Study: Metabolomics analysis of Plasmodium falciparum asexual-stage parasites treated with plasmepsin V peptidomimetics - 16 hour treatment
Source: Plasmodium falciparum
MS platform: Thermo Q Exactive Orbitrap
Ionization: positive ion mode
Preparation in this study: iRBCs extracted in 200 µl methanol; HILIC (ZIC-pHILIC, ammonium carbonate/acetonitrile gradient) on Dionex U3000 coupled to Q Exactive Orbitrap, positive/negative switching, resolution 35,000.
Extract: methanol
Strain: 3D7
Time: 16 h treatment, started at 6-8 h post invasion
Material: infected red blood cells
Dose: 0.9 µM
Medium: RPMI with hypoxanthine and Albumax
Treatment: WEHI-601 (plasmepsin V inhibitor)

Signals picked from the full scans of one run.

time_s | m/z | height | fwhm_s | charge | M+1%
192 | 227.212 | 4.5e4 | 14 | - | -
192 | 340.203 | 3.9e4 | 13 | - | -
193 | 186.123 | 3.7e4 | 9 | - | -
194 | 636.792 | 5.9e4 | 13 | - | -
194 | 633.849 | 4.7e4 | 7 | - | -
194 | 1147.728 | 4.4e4 | 14 | - | -
194 | 453.447 | 3.8e4 | 18 | - | -
194 | 1053.257 | 3.2e4 | 8 | - | -
195 | 466.843 | 6.9e4 | 18 | - | -
195 | 250.188 | 5.5e4 | 7 | - | -
195 | 227.152 | 5.2e4 | 57 | - | -
195 | 160.097 | 3.3e4 | 7 | - | -
196 | 128.971 | 5.3e4 | 12 | - | -
196 | 218.110 | 5.0e4 | 22 | - | -
196 | 464.835 | 4.1e4 | 12 | - | -
196 | 340.315 | 3.7e4 | 8 | - | -
197 | 227.132 | 5.4e4 | 7 | - | -
197 | 128.937 | 5.4e4 | 12 | - | -
197 | 453.222 | 5.2e4 | 7 | - | -
197 | 373.232 | 4.7e4 | 14 | - | -
197 | 128.968 | 3.7e4 | 9 | - | -
197 | 748.329 | 3.7e4 | 7 | - | -
197 | 422.890 | 3.6e4 | 10 | - | -
197 | 1011.764 | 3.2e4 | 17 | - | -
198 | 297.921 | 3.4e4 | 9 | - | -
199 | 398.884 | 4.8e4 | 72 | - | -
199 | 833.783 | 4.2e4 | 10 | - | -
199 | 1095.245 | 3.7e4 | 14 | - | -
199 | 453.409 | 4.9e4 | 7 | - | -
199 | 413.790 | 4.1e4 | 7 | - | -
199 | 462.350 | 3.3e4 | 11 | - | -
199 | 1032.091 | 3.2e4 | 9 | - | -
200 | 948.764 | 6.4e4 | 6 | - | -
200 | 874.301 | 3.9e4 | 11 | - | -
200 | 128.963 | 3.3e4 | 13 | - | -
201 | 340.190 | 4.3e4 | 13 | - | -
201 | 517.864 | 3.6e4 | 16 | - | -
201 | 212.033 | 3.2e4 | 8 | - | -
202 | 118.086 | 6.1e4 | 26 | - | -
202 | 1116.734 | 4.1e4 | 10 | - | -
202 | 304.248 | 3.2e4 | 8 | - | -
203 | 362.241 | 1.6e5 | 109 | - | -
204 | 100.112 | 6.7e4 | 43 | - | -
204 | 340.302 | 6.0e4 | 21 | - | -
204 | 413.288 | 5.0e4 | 4 | - | -
204 | 227.199 | 4.6e4 | 27 | - | -
204 | 759.319 | 4.1e4 | 12 | - | -
204 | 215.128 | 3.6e4 | 5 | - | -
205 | 717.830 | 6.2e4 | 10 | - | -
205 | 257.099 | 5.6e4 | 39 | - | -
205 | 528.855 | 4.6e4 | 13 | - | -
205 | 927.284 | 4.1e4 | 50 | 2 | 72
205 | 177.054 | 3.7e4 | 15 | - | -
205 | 121.072 | 3.6e4 | 8 | - | -
205 | 132.964 | 3.5e4 | 13 | - | -
206 | 790.320 | 3.8e4 | 4 | - | -
207 | 173.080 | 4.1e4 | 6 | - | -
207 | 717.330 | 3.3e4 | 6 | - | -
209 | 272.233 | 3.2e4 | 28 | - | -
210 | 128.969 | 4.8e4 | 6 | - | -
211 | 208.938 | 6.9e4 | 50 | - | -
212 | 239.139 | 8.2e4 | 18 | - | -
212 | 821.526 | 5.0e4 | 8 | - | -
212 | 1067.796 | 3.2e4 | 7 | - | -
213 | 226.180 | 5.9e4 | 6 | - | -
213 | 340.327 | 5.1e4 | 7 | - | -
213 | 453.448 | 5.0e4 | 8 | - | -
214 | 214.091 | 9.8e4 | 29 | - | -
214 | 743.462 | 7.8e4 | 7 | - | -
214 | 819.511 | 6.7e4 | 8 | - | -
214 | 877.477 | 4.7e4 | 10 | - | -
215 | 793.495 | 8.4e4 | 8 | - | -
215 | 986.467 | 8.3e4 | 11 | - | -
215 | 87.839 | 6.1e4 | 9 | - | -
215 | 1046.448 | 5.9e4 | 7 | - | -
215 | 741.444 | 5.9e4 | 9 | - | -
215 | 95.391 | 5.5e4 | 5 | - | -
215 | 871.592 | 5.3e4 | 6 | - | -
216 | 854.488 | 1.8e5 | 13 | - | -
216 | 962.470 | 1.7e5 | 12 | 1 | 61
216 | 601.518 | 1.1e5 | 8 | 1 | 48
216 | 918.481 | 9.1e4 | 9 | - | -
216 | 795.511 | 8.3e4 | 9 | - | -
216 | 1029.789 | 8.1e4 | 8 | - | -
216 | 984.449 | 7.9e4 | 8 | - | -
216 | 95.167 | 7.9e4 | 11 | - | -
216 | 820.514 | 7.6e4 | 5 | - | -
216 | 828.474 | 6.0e4 | 5 | - | -
216 | 87.615 | 3.8e4 | 5 | - | -
217 | 697.475 | 2.0e5 | 10 | - | -
217 | 747.494 | 1.7e5 | 13 | - | -
217 | 904.500 | 1.6e5 | 11 | - | -
217 | 598.487 | 1.2e5 | 9 | - | -
217 | 628.537 | 1.1e5 | 7 | - | -
217 | 848.539 | 1.1e5 | 9 | - | -
217 | 599.498 | 1.0e5 | 9 | - | -
217 | 625.509 | 9.1e4 | 6 | - | -
217 | 745.476 | 9.0e4 | 8 | - | -
217 | 1026.768 | 7.8e4 | 5 | - | -
217 | 1054.797 | 7.7e4 | 5 | - | -
217 | 1056.815 | 7.4e4 | 4 | - | -
217 | 650.516 | 7.4e4 | 6 | - | -
217 | 93.397 | 7.3e4 | 6 | - | -
217 | 769.481 | 7.1e4 | 8 | - | -
217 | 933.539 | 6.9e4 | 5 | - | -
217 | 87.951 | 3.3e4 | 6 | - | -
218 | 902.486 | 2.2e5 | 10 | 1 | 69
218 | 719.461 | 2.2e5 | 11 | 1 | 47
218 | 887.561 | 1.8e5 | 8 | 1 | 73
218 | 797.527 | 1.3e5 | 9 | - | -
218 | 907.525 | 1.2e5 | 8 | - | -
218 | 807.498 | 1.0e5 | 5 | - | -
218 | 931.524 | 9.5e4 | 8 | 1 | 43
218 | 90.058 | 8.9e4 | 7 | - | -
218 | 725.511 | 8.7e4 | 6 | - | -
218 | 682.523 | 7.0e4 | 8 | - | -
218 | 92.722 | 6.5e4 | 8 | - | -
218 | 95.391 | 6.3e4 | 7 | - | -
219 | 882.517 | 3.2e5 | 14 | - | -
219 | 826.557 | 3.2e5 | 10 | 1 | 59
219 | 92.949 | 2.8e5 | 11 | - | -
219 | 1004.785 | 2.6e5 | 8 | 1 | 75
219 | 92.725 | 2.6e5 | 12 | - | -
219 | 884.533 | 2.4e5 | 11 | 1 | 73
219 | 771.509 | 1.9e5 | 13 | - | -
219 | 1030.799 | 1.8e5 | 12 | 1 | 70
219 | 902.573 | 1.8e5 | 8 | - | -
219 | 90.279 | 1.7e5 | 13 | - | -
219 | 92.836 | 1.5e5 | 12 | - | -
219 | 1032.815 | 1.5e5 | 8 | 1 | 28
219 | 93.173 | 1.5e5 | 10 | - | -
219 | 721.552 | 1.1e5 | 14 | - | -
219 | 90.505 | 1.1e5 | 7 | - | -
219 | 655.507 | 9.9e4 | 7 | - | -
219 | 721.474 | 9.8e4 | 11 | - | -
219 | 574.482 | 8.4e4 | 6 | - | -
219 | 93.284 | 8.2e4 | 8 | - | -
219 | 717.446 | 7.7e4 | 5 | - | -
219 | 87.615 | 4.2e4 | 5 | - | -
219 | 876.557 | 3.2e5 | 9 | 1 | 65
219 | 808.509 | 2.9e5 | 16 | 1 | 61
219 | 909.544 | 2.9e5 | 11 | - | -
219 | 627.530 | 2.6e5 | 10 | - | -
219 | 605.547 | 2.3e5 | 9 | 1 | 30
219 | 171.113 | 2.1e5 | 40 | - | -
219 | 93.060 | 1.5e5 | 8 | - | -
219 | 1028.784 | 1.3e5 | 10 | - | -
219 | 830.492 | 1.3e5 | 13 | - | -
219 | 855.575 | 1.2e5 | 6 | - | -
219 | 883.606 | 1.1e5 | 6 | - | -
219 | 1002.769 | 1.0e5 | 7 | 1 | 75
219 | 666.507 | 8.8e4 | 6 | - | -
219 | 905.507 | 8.3e4 | 8 | - | -
219 | 203.134 | 4.9e4 | 8 | - | -
219 | 95.279 | 3.9e4 | 8 | - | -
220 | 780.587 | 2.9e5 | 3 | - | -
220 | 695.460 | 1.9e5 | 14 | 1 | 40
220 | 855.492 | 1.5e5 | 9 | - | -
220 | 87.840 | 1.3e5 | 7 | - | -
221 | 369.351 | 3.2e5 | 7 | 1 | 29
221 | 798.534 | 3.0e5 | 5 | 1 | 56
221 | 213.099 | 2.5e5 | 14 | - | -
221 | 852.556 | 1.7e5 | 9 | - | -
221 | 725.395 | 1.7e5 | 7 | - | -
221 | 773.523 | 1.3e5 | 7 | - | -
221 | 633.526 | 1.3e5 | 5 | - | -
221 | 621.600 | 1.2e5 | 12 | - | -
221 | 911.555 | 1.1e5 | 7 | - | -
221 | 903.574 | 1.1e5 | 6 | - | -
221 | 782.496 | 1.0e5 | 7 | - | -
221 | 576.506 | 5.1e4 | 8 | - | -
222 | 641.302 | 2.9e5 | 5 | - | -
222 | 647.457 | 2.6e5 | 7 | - | -
222 | 603.532 | 2.3e5 | 12 | 1 | 45
222 | 854.572 | 2.0e5 | 9 | - | -
222 | 670.609 | 1.7e5 | 10 | - | -
222 | 1194.813 | 1.4e5 | 7 | 1 | 62
223 | 681.478 | 2.9e5 | 6 | - | -
223 | 934.780 | 2.8e5 | 8 | - | -
223 | 882.603 | 2.6e5 | 9 | - | -
223 | 688.583 | 2.1e5 | 6 | - | -
223 | 339.289 | 1.4e5 | 5 | - | -
223 | 90.176 | 1.2e5 | 11 | - | -
223 | 89.841 | 9.7e4 | 5 | - | -
224 | 658.539 | 3.1e5 | 9 | 1 | 37
224 | 87.623 | 2.9e5 | 5 | - | -
224 | 586.540 | 2.8e5 | 7 | - | -
224 | 628.602 | 2.8e5 | 6 | - | -
224 | 772.518 | 1.9e5 | 11 | - | -
224 | 800.550 | 1.9e5 | 7 | - | -
224 | 622.609 | 1.8e5 | 6 | - | -
224 | 608.525 | 9.2e4 | 5 | - | -
225 | 697.364 | 2.9e5 | 7 | - | -
225 | 430.376 | 2.8e5 | 9 | - | -
225 | 755.572 | 2.3e5 | 9 | - | -
225 | 617.509 | 2.2e5 | 6 | - | -
225 | 643.524 | 7.2e4 | 6 | - | -
226 | 669.333 | 2.8e5 | 11 | - | -
226 | 686.570 | 2.7e5 | 7 | - | -
226 | 87.735 | 2.3e5 | 5 | - | -
227 | 664.457 | 2.9e5 | 13 | - | -
227 | 86.727 | 2.1e5 | 5 | - | -
227 | 664.584 | 2.1e5 | 8 | - | -
227 | 822.634 | 1.2e5 | 12 | - | -
227 | 536.165 | 1.1e5 | 6 | - | -
227 | 92.733 | 1.1e5 | 11 | - | -
227 | 89.953 | 1.0e5 | 5 | - | -
228 | 90.178 | 2.8e5 | 12 | - | -
228 | 775.541 | 2.5e5 | 13 | - | -
228 | 89.730 | 1.9e5 | 16 | - | -
228 | 86.839 | 9.5e4 | 11 | - | -
229 | 745.599 | 2.7e5 | 5 | - | -
229 | 815.628 | 2.7e5 | 13 | - | -
229 | 89.954 | 1.3e5 | 11 | - | -
230 | 89.842 | 3.3e5 | 9 | - | -
230 | 797.624 | 3.1e5 | 12 | - | -
230 | 86.949 | 2.5e5 | 18 | - | -
230 | 526.884 | 1.4e5 | 5 | - | -
231 | 749.586 | 2.6e5 | 7 | - | -
231 | 86.727 | 2.4e5 | 7 | - | -
233 | 87.735 | 2.9e5 | 10 | - | -
233 | 184.075 | 2.5e5 | 11 | - | -
233 | 184.067 | 2.3e5 | 25 | - | -
233 | 189.640 | 1.5e5 | 16 | - | -
233 | 90.290 | 1.5e5 | 17 | - | -
233 | 189.892 | 1.4e5 | 16 | - | -
234 | 190.144 | 2.9e5 | 13 | - | -
234 | 733.613 | 2.0e5 | 6 | - | -
235 | 234.133 | 1.1e5 | 8 | - | -
236 | 661.635 | 1.4e5 | 7 | - | -
238 | 774.041 | 2.8e5 | 6 | - | -
238 | 90.633 | 9.9e4 | 6 | - | -
240 | 624.213 | 2.9e5 | 6 | - | -
240 | 693.836 | 1.8e5 | 6 | - | -
240 | 675.424 | 3.2e5 | 5 | - | -
240 | 360.289 | 2.9e5 | 5 | - | -
240 | 747.612 | 2.8e5 | 9 | - | -
240 | 813.133 | 2.2e5 | 6 | - | -
241 | 695.876 | 2.6e5 | 7 | - | -
241 | 714.073 | 2.5e5 | 14 | - | -
242 | 741.839 | 3.0e5 | 6 | - | -
242 | 774.856 | 2.9e5 | 5 | - | -
244 | 754.025 | 3.1e5 | 4 | - | -
244 | 628.579 | 2.9e5 | 10 | - | -
244 | 733.618 | 2.8e5 | 10 | - | -
244 | 730.014 | 2.7e5 | 7 | - | -
244 | 774.539 | 2.7e5 | 13 | - | -
244 | 757.618 | 2.4e5 | 18 | - | -
244 | 656.687 | 2.1e5 | 6 | - | -
245 | 680.724 | 3.2e5 | 9 | - | -
245 | 744.799 | 3.2e5 | 7 | - | -
245 | 700.105 | 3.2e5 | 6 | 3 | 169
245 | 686.556 | 2.6e5 | 9 | - | -
245 | 835.144 | 2.1e5 | 8 | - | -
246 | 697.312 | 3.0e5 | 5 | - | -
246 | 706.841 | 2.8e5 | 8 | - | -
246 | 184.075 | 2.0e5 | 31 | - | -
247 | 666.418 | 3.1e5 | 7 | - | -
247 | 648.680 | 2.9e5 | 6 | - | -
247 | 279.159 | 2.9e5 | 13 | - | -
247 | 807.633 | 2.9e5 | 19 | - | -
247 | 702.440 | 2.8e5 | 5 | - | -
247 | 763.721 | 2.6e5 | 7 | - | -
247 | 336.289 | 2.5e5 | 10 | - | -
247 | 646.298 | 2.3e5 | 9 | - | -
247 | 626.839 | 2.0e5 | 10 | - | -
248 | 644.315 | 3.3e5 | 6 | - | -
248 | 689.232 | 2.8e5 | 11 | 2 | 131
248 | 648.773 | 2.8e5 | 7 | - | -
248 | 661.193 | 2.8e5 | 9 | - | -
248 | 347.159 | 2.0e5 | 15 | - | -
249 | 822.554 | 3.2e5 | 10 | - | -
249 | 713.821 | 3.1e5 | 7 | - | -
249 | 717.587 | 2.6e5 | 23 | - | -
249 | 620.118 | 2.5e5 | 9 | - | -
250 | 624.303 | 3.1e5 | 12 | - | -
250 | 689.131 | 2.9e5 | 11 | - | -
250 | 813.546 | 2.2e5 | 26 | - | -
251 | 624.211 | 3.2e5 | 11 | - | -
251 | 759.143 | 3.0e5 | 13 | - | -
251 | 668.421 | 2.8e5 | 8 | - | -
251 | 730.457 | 2.8e5 | 16 | - | -
252 | 660.417 | 3.2e5 | 6 | - | -
252 | 90.520 | 2.4e5 | 21 | - | -
252 | 840.642 | 1.8e5 | 6 | - | -
252 | 656.594 | 3.3e5 | 6 | - | -
252 | 618.791 | 3.2e5 | 7 | - | -
252 | 636.900 | 3.0e5 | 5 | - | -
252 | 711.427 | 2.6e5 | 15 | - | -
252 | 627.997 | 2.3e5 | 7 | - | -
253 | 329.149 | 3.2e5 | 18 | - | -
254 | 698.237 | 3.2e5 | 4 | - | -
254 | 644.405 | 3.1e5 | 7 | - | -
254 | 632.492 | 2.8e5 | 9 | - | -
254 | 614.389 | 2.6e5 | 6 | - | -
254 | 743.538 | 2.3e5 | 9 | - | -
255 | 739.796 | 2.7e5 | 7 | - | -
255 | 650.504 | 1.8e5 | 5 | - | -
255 | 823.556 | 1.1e5 | 20 | - | -
255 | 345.144 | 8.1e4 | 10 | - | -
256 | 632.584 | 3.3e5 | 6 | - | -
256 | 654.612 | 3.0e5 | 10 | - | -
256 | 660.232 | 2.9e5 | 6 | - | -
256 | 90.521 | 2.2e5 | 19 | - | -
256 | 282.279 | 2.2e5 | 9 | - | -
256 | 797.622 | 2.1e5 | 9 | - | -
257 | 715.003 | 3.1e5 | 8 | 3 | 108
257 | 672.423 | 2.7e5 | 10 | - | -
257 | 415.360 | 1.9e5 | 11 | - | -
257 | 723.538 | 1.8e5 | 11 | - | -
257 | 87.735 | 9.6e4 | 27 | - | -
258 | 229.141 | 3.1e5 | 13 | - | -
258 | 627.496 | 2.4e5 | 5 | - | -
258 | 87.063 | 2.3e5 | 6 | - | -
258 | 651.636 | 2.2e5 | 8 | - | -
258 | 662.719 | 2.2e5 | 7 | - | -
259 | 698.140 | 2.2e5 | 7 | - | -
259 | 545.342 | 2.0e5 | 12 | - | -
260 | 502.291 | 3.1e5 | 14 | - | -
260 | 694.035 | 2.9e5 | 8 | - | -
260 | 402.347 | 2.9e5 | 12 | - | -
260 | 300.107 | 2.5e5 | 7 | - | -
260 | 771.569 | 2.0e5 | 10 | - | -
260 | 700.550 | 2.0e5 | 8 | - | -
260 | 553.406 | 2.0e5 | 8 | - | -
260 | 448.341 | 1.9e5 | 10 | - | -
260 | 807.502 | 1.7e5 | 5 | - | -
260 | 618.690 | 1.6e5 | 8 | - | -
260 | 190.144 | 1.6e5 | 16 | - | -
261 | 480.212 | 2.9e5 | 9 | - | -
261 | 795.606 | 2.0e5 | 6 | - | -
261 | 705.443 | 1.8e5 | 11 | - | -
261 | 481.348 | 1.5e5 | 14 | - | -
261 | 178.086 | 1.4e5 | 10 | - | -
261 | 89.842 | 7.9e4 | 24 | - | -
261 | 92.044 | 6.3e4 | 7 | - | -
262 | 640.585 | 2.4e5 | 9 | - | -
262 | 210.112 | 1.8e5 | 17 | - | -
262 | 684.929 | 1.7e5 | 9 | - | -
262 | 223.096 | 1.3e5 | 12 | - | -
262 | 412.341 | 8.0e4 | 10 | - | -
263 | 656.233 | 2.6e5 | 6 | - | -
263 | 568.334 | 2.4e5 | 15 | - | -
263 | 508.376 | 2.4e5 | 17 | - | -
263 | 510.391 | 2.2e5 | 13 | - | -
263 | 286.128 | 2.0e5 | 7 | - | -
263 | 235.154 | 1.7e5 | 6 | - | -
263 | 800.668 | 1.7e5 | 14 | - | -
263 | 494.359 | 1.5e5 | 14 | - | -
263 | 502.326 | 6.6e4 | 12 | - | -
264 | 640.703 | 2.4e5 | 6 | - | -
264 | 542.322 | 2.2e5 | 9 | - | -
264 | 422.325 | 1.8e5 | 9 | - | -
264 | 631.999 | 1.7e5 | 6 | - | -
264 | 837.618 | 1.5e5 | 8 | - | -
264 | 788.529 | 1.5e5 | 6 | - | -
264 | 654.610 | 1.5e5 | 8 | - | -
265 | 398.325 | 2.7e5 | 9 | - | -
265 | 769.552 | 2.7e5 | 41 | - | -
265 | 480.309 | 2.5e5 | 12 | - | -
265 | 746.612 | 2.5e5 | 6 | - | -
265 | 762.504 | 1.3e5 | 6 | - | -
265 | 244.190 | 8.0e4 | 4 | - | -
265 | 498.345 | 3.0e5 | 16 | - | -
265 | 450.356 | 2.0e5 | 16 | - | -
265 | 737.575 | 1.4e5 | 9 | - | -
265 | 624.395 | 7.5e4 | 6 | - | -
265 | 85.028 | 5.4e4 | 9 | - | -
266 | 90.633 | 2.1e5 | 26 | - | -
266 | 300.289 | 1.6e5 | 16 | - | -
267 | 727.563 | 3.2e5 | 21 | - | -
267 | 676.426 | 2.5e5 | 6 | - | -
267 | 540.304 | 2.4e5 | 10 | - | -
267 | 152.070 | 1.9e5 | 7 | - | -
267 | 844.731 | 1.7e5 | 14 | - | -
268 | 156.138 | 2.2e5 | 8 | - | -
268 | 667.320 | 2.1e5 | 5 | - | -
268 | 628.398 | 1.5e5 | 6 | - | -
268 | 252.180 | 1.3e5 | 12 | - | -
268 | 400.243 | 1.2e5 | 13 | - | -
268 | 146.980 | 1.1e5 | 19 | - | -
268 | 775.538 | 7.2e4 | 7 | - | -
269 | 386.326 | 2.8e5 | 11 | - | -
269 | 337.115 | 2.5e5 | 7 | - | -
269 | 87.176 | 2.3e5 | 6 | - | -
269 | 452.313 | 2.2e5 | 5 | - | -
269 | 87.063 | 2.1e5 | 14 | - | -
269 | 454.293 | 2.1e5 | 13 | - | -
269 | 494.323 | 1.5e5 | 10 | - | -
269 | 360.289 | 6.8e4 | 11 | - | -
270 | 482.324 | 2.5e5 | 15 | - | -
270 | 355.126 | 1.8e5 | 7 | - | -
270 | 468.344 | 1.5e5 | 10 | - | -
270 | 467.332 | 1.5e5 | 9 | - | -
270 | 720.595 | 1.5e5 | 10 | - | -
270 | 636.307 | 1.4e5 | 7 | - | -
270 | 468.308 | 1.3e5 | 7 | - | -
270 | 541.307 | 5.3e4 | 7 | - | -
271 | 372.310 | 3.0e5 | 14 | - | -
271 | 270.097 | 1.4e5 | 7 | - | -
